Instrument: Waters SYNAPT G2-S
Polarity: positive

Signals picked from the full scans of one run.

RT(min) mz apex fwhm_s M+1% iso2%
5.10 228.881 1.3e2 43 - -
5.18 275.888 4.3e2 48 - -
5.18 381.077 4.2e2 35 - -
5.18 405.248 2.6e2 28 - -
5.18 193.938 2.6e2 52 - -
5.18 176.935 2.2e2 51 - -
5.18 140.992 2.2e2 28 - -
5.18 104.009 1.7e2 36 - -
5.18 412.796 1.3e2 43 - -
5.18 267.877 1.3e2 43 - -
5.18 411.752 1.1e2 33 - -
5.24 220.112 3.9e2 72 - -
5.24 237.933 3.9e2 48 - -
5.24 177.902 3.9e2 72 - -
5.24 367.826 3.7e2 71 - -
5.24 179.990 3.5e2 92 - -
5.24 144.992 1.9e2 33 - -
5.24 445.801 1.6e2 48 - -
5.29 250.933 2.1e3 16 - -
5.29 122.501 1.7e3 12 - -
5.29 196.912 8.8e2 184 - -
5.29 222.959 6.9e2 160 - -
5.29 114.965 4.9e2 56 - -
5.29 149.954 2.2e2 23 - -
5.29 139.963 2.1e2 28 - -
5.29 407.820 2.0e2 23 - -
5.29 107.959 1.6e2 41 - -
5.37 142.966 9.9e2 48 - -
5.37 313.880 3.1e2 76 - -
5.37 172.863 2.6e2 67 - -
5.37 145.930 2.6e2 76 - -
5.37 183.932 2.4e2 33 - -
5.37 279.157 2.0e2 36 - -
5.37 182.960 2.0e2 48 - -
5.37 158.117 1.9e2 44 - -
5.37 194.943 1.9e2 56 - -
5.37 142.984 1.8e2 56 - -
5.37 229.882 1.7e2 24 - -
5.37 226.952 1.5e2 56 - -
5.37 227.937 1.4e2 36 - -
5.43 191.932 9.2e2 40 - -
5.43 166.958 3.3e2 56 - -
5.43 210.927 2.8e2 48 - -
5.43 252.896 2.8e2 56 - -
5.43 130.007 1.6e2 31 - -
5.43 402.807 1.4e2 33 - -
5.51 270.907 7.0e2 49 - -
5.51 247.890 5.7e2 28 - -
5.51 188.934 3.0e2 33 - -
5.51 168.916 2.7e2 48 - -
5.51 110.009 2.0e2 84 - -
5.51 311.935 1.6e2 28 - -
5.56 286.920 1.5e3 235 - -
5.56 156.890 7.9e2 272 - -
5.56 414.269 7.1e2 72 - -
5.56 237.937 3.0e2 33 - -
5.56 136.931 2.3e2 56 - -
5.56 226.954 1.8e2 24 - -
5.64 158.961 1.7e3 240 - -
5.64 227.884 8.3e2 235 - -
5.64 138.990 7.4e2 72 - -
5.64 156.042 6.8e2 107 - -
5.64 648.005 6.3e2 31 - -
5.64 647.839 3.3e2 33 - -
5.64 288.922 3.0e2 20 - -
5.64 177.092 2.6e2 20 - -
5.64 317.853 2.6e2 44 - -
5.64 396.790 2.5e2 24 - -
5.70 755.359 1.1e3 23 - -
5.70 449.271 5.2e2 31 - -
5.70 246.893 4.4e2 48 - -
5.70 777.204 3.8e2 20 - -
5.70 282.221 3.4e2 84 - -
5.70 653.327 3.3e2 20 - -
5.70 776.986 2.9e2 33 - -
5.76 124.956 4.0e2 36 - -
5.76 348.885 2.5e2 80 - -
5.84 714.698 1.0e3 25 - -
5.84 714.866 9.0e2 28 - -
5.84 251.901 5.2e2 25 - -
5.84 783.581 5.1e2 12 - -
5.84 262.857 4.0e2 112 - -
5.84 612.890 3.9e2 15 - -
5.84 103.956 3.4e2 31 - -
5.84 108.961 2.7e2 163 - -
5.90 239.089 6.1e2 25 - -
5.90 199.180 6.0e2 20 - -
5.90 750.609 5.6e2 16 - -
5.90 267.120 5.5e2 13 - -
5.90 331.205 4.5e2 61 - -
5.90 658.326 4.5e2 25 - -
5.90 589.311 3.5e2 25 - -
5.97 715.023 9.2e2 32 83 -
5.97 331.209 7.1e2 51 - -
5.97 760.867 6.8e2 23 - -
5.97 613.171 6.0e2 16 - -
5.97 111.968 5.8e2 33 - -
6.03 715.188 1.1e3 25 70 -
6.11 708.367 1.4e3 20 - -
6.11 191.104 9.9e2 17 - -
6.17 748.375 1.9e3 12 - -
6.23 748.616 1.6e3 37 - -
6.23 845.577 1.3e3 45 - -
6.31 812.050 2.0e3 24 - -
6.31 848.878 1.9e3 21 - -
6.31 848.235 1.7e3 29 81 -
6.31 821.629 1.4e3 25 - -
6.31 813.846 1.3e3 53 - -
6.37 848.617 1.4e3 37 - -
6.37 233.114 1.3e3 37 - -
6.45 804.543 2.0e3 25 - -
6.45 757.553 1.8e3 25 - -
6.51 759.568 2.0e3 116 - -
6.51 130.966 8.3e2 49 - -
6.59 183.988 2.0e3 20 - -
6.59 158.961 9.9e2 46 - -
6.59 191.940 9.6e2 44 - -
6.59 142.966 8.8e2 49 - -
6.59 236.938 8.0e2 63 - -
6.65 498.285 2.0e3 17 - -
6.65 319.192 1.3e3 95 - -
6.65 233.078 1.3e3 24 - -
6.65 151.922 9.4e2 49 - -
6.65 816.213 8.3e2 32 - -
6.71 167.917 1.2e3 49 - -
6.71 763.593 9.5e2 24 - -
6.71 184.886 9.3e2 73 - -
6.85 714.866 9.0e2 32 96 -
6.93 412.775 1.6e3 83 - -
6.93 849.854 1.3e3 42 - -
6.99 261.145 2.0e3 20 - -
6.99 208.943 1.5e3 37 - -
6.99 536.313 9.5e2 17 - -
6.99 321.207 9.2e2 46 - -
6.99 756.485 6.0e2 24 - -
6.99 742.533 5.8e2 75 - -
7.07 750.539 1.0e3 73 - -
7.07 558.324 6.2e2 29 - -
7.07 400.268 5.7e2 29 - -
7.13 413.265 2.1e3 392 - -
7.13 565.332 1.9e3 17 - -
7.13 217.104 1.1e3 99 - -
7.13 317.172 6.6e2 54 - -
7.19 539.282 1.3e3 29 - -
7.19 812.667 6.9e2 70 - -
7.19 103.956 6.1e2 42 - -
7.27 279.093 1.2e3 99 - -
7.27 554.244 1.1e3 33 - -
7.27 504.341 6.3e2 17 - -
7.27 118.065 5.5e2 24 - -
7.27 100.510 4.9e2 20 - -
7.33 560.259 1.7e3 36 31 -
7.33 767.536 5.1e2 41 - -
7.42 511.298 1.3e3 41 - -
7.42 135.080 1.2e3 33 - -
7.42 220.111 6.0e2 32 - -
7.47 580.351 1.1e3 24 - -
7.56 191.126 1.8e3 17 - -
7.56 834.602 1.5e3 16 - -
7.56 748.502 9.2e2 24 - -
7.56 765.526 8.0e2 58 - -
7.56 343.190 7.5e2 37 - -
7.62 471.944 2.2e3 24 - -
7.62 442.594 1.7e3 24 - -
7.62 631.385 1.6e3 33 - -
7.62 501.294 1.5e3 25 - -
7.62 273.144 1.4e3 20 - -
7.62 399.177 8.8e2 37 - -
7.62 221.153 6.5e2 21 - -
7.62 187.126 5.2e2 53 - -
7.68 233.152 1.3e3 38 - -
7.68 477.271 8.0e2 25 - -
7.68 802.682 7.1e2 29 - -
7.76 835.662 2.0e3 33 - -
7.76 780.552 1.8e3 58 - -
7.76 809.647 1.5e3 29 - -
7.76 350.253 1.5e3 16 - -
7.76 333.203 1.4e3 46 - -
7.76 786.652 9.4e2 49 - -
7.76 763.591 8.9e2 24 - -
7.76 716.520 6.2e2 78 - -
7.82 264.268 1.1e3 58 - -
7.82 385.331 7.7e2 41 - -
7.90 638.376 1.4e3 54 - -
7.96 564.668 1.9e3 26 - -
8.04 359.219 1.8e3 29 - -
8.04 553.350 1.8e3 26 - -
8.04 769.971 1.2e3 26 - -
8.10 689.409 1.5e3 24 - -
8.16 486.617 1.8e3 41 - -
8.16 618.706 1.8e3 21 - -
8.25 506.357 2.2e3 116 - -
10.16 810.276 1.6e3 17 - -
10.39 757.087 2.0e3 25 - -
10.45 785.684 2.1e3 55 - -
10.45 798.713 2.0e3 58 - -
10.45 800.714 2.0e3 53 - -
10.45 714.960 2.0e3 26 - -
10.45 777.487 1.9e3 26 - -
10.53 758.306 2.1e3 50 - -
